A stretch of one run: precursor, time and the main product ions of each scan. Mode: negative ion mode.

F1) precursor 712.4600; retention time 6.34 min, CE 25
712.4633 100
623.4734 70
103.9194 38
667.4587 34
575.2630 23
390.2105 23
351.2583 18
204.2268 17
252.9152 16

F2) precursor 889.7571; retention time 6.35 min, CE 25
889.7590 100
508.6666 5
854.0266 5
313.8306 5
134.0501 4

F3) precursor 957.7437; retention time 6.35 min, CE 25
651.4914 100
889.7595 65
92.2215 6
175.2292 5
170.1036 5

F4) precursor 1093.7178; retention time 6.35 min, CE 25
651.4904 100
413.2233 40
901.4478 13
895.5885 12

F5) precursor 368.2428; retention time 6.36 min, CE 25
164.9272 100
368.2434 94
231.9313 48
174.9563 41
188.0033 32
223.8440 27

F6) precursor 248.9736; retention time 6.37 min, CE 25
112.9849 100
248.9740 81
180.9119 6
180.9226 5

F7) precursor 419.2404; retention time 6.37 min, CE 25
419.2391 100
351.2533 74
112.9850 52
283.2650 39
375.1786 23
215.2154 15
297.9215 9
98.9364 9
302.7776 9

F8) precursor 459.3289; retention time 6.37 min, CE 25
459.3290 100
436.2479 7
217.9797 7
130.0424 7
251.1297 7

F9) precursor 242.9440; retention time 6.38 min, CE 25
174.9559 100
146.9608 26

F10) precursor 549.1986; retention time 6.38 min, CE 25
413.2236 100
174.9559 59
481.2075 6
145.0302 5
422.2997 5
363.2031 5
431.3010 4

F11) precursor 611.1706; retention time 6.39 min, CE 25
543.1806 100
174.9564 61
413.2253 28
483.0768 19

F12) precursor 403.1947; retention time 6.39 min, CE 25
403.1954 100
198.9229 16
201.1796 10
115.0541 10

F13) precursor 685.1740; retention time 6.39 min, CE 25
174.9562 100
413.2234 99
242.9444 38
118.7141 18
178.5526 18
215.4963 15

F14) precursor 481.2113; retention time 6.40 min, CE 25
413.2235 100
174.9558 28
301.9459 5
146.9605 5
215.1699 4
280.3286 3

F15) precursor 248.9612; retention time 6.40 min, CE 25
112.9849 100
180.9120 8
180.9235 4

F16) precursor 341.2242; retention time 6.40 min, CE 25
341.2244 100
283.2654 28
204.9656 14
136.9335 11
277.3260 9

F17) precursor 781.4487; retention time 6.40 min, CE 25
413.2249 100
781.4534 97
589.3461 34
174.9561 33
526.4363 32
291.3117 31
716.0759 30
302.2797 29
388.8391 27
235.8452 27

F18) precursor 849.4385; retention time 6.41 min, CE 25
301.8972 100
781.4539 83
362.7599 64
418.2044 58
146.0785 55
255.1784 55
355.3867 53

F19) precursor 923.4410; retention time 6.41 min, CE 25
413.2250 100
916.6078 35
566.5765 31
188.8594 30

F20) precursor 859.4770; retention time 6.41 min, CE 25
791.4924 100
253.2168 93
327.2321 72
551.1134 61
348.1295 59
217.9804 54
399.8662 53
222.9794 51
417.9285 47

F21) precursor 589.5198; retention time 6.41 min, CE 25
283.2653 100
589.5182 31
279.9751 6
213.1591 5

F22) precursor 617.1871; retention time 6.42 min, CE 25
413.2227 100
174.9560 66
214.0599 33
481.2128 16
242.9454 12
364.9381 11
468.0724 9
242.1730 9
201.1399 9

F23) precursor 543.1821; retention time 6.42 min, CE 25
174.9557 100
543.1807 89
413.2242 83
215.9524 19
355.0179 10
338.8745 10
393.2458 10
77.9994 8

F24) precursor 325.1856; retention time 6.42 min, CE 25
325.1844 100
189.0080 22
146.9606 7
216.1856 6
174.9554 5
144.9045 5
250.0675 4
256.8634 4

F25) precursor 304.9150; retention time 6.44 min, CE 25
174.9559 100
146.9606 15
304.9147 4

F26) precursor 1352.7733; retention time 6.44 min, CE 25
290.0892 100
87.0081 60
1352.7699 35
1061.6666 16
1189.8837 14
1049.3804 14
619.4344 13
245.0388 13
142.0496 11

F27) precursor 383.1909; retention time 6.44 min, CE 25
383.1913 100
116.9282 27
178.9491 24
99.9250 15
301.9060 12
115.9197 10
78.9599 9
147.8165 8

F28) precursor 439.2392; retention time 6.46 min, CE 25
439.2395 100
214.7653 13
166.9232 10
235.9272 9
309.2828 7
174.9565 6
182.0158 5

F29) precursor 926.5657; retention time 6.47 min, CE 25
171.1025 100
125.0968 62
199.1345 44
652.2335 37
112.9852 36
242.7696 35
367.8442 34
128.8266 31
105.1346 29
187.0992 27

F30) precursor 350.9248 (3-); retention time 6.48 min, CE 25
214.9487 100
333.0033 97
283.2667 75
146.9615 53
215.2926 32
174.9561 29
215.3148 24
282.9383 21
873.0337 19
146.9822 17
307.0240 16
103.0059 15
263.0348 14
174.9018 14

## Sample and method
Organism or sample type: Homo sapiens
MS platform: ABI Sciex 6600 TripleTOF
Genotype: circLARP2 knockout
Strain: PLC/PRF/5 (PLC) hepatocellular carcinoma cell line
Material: Cultured cells
Run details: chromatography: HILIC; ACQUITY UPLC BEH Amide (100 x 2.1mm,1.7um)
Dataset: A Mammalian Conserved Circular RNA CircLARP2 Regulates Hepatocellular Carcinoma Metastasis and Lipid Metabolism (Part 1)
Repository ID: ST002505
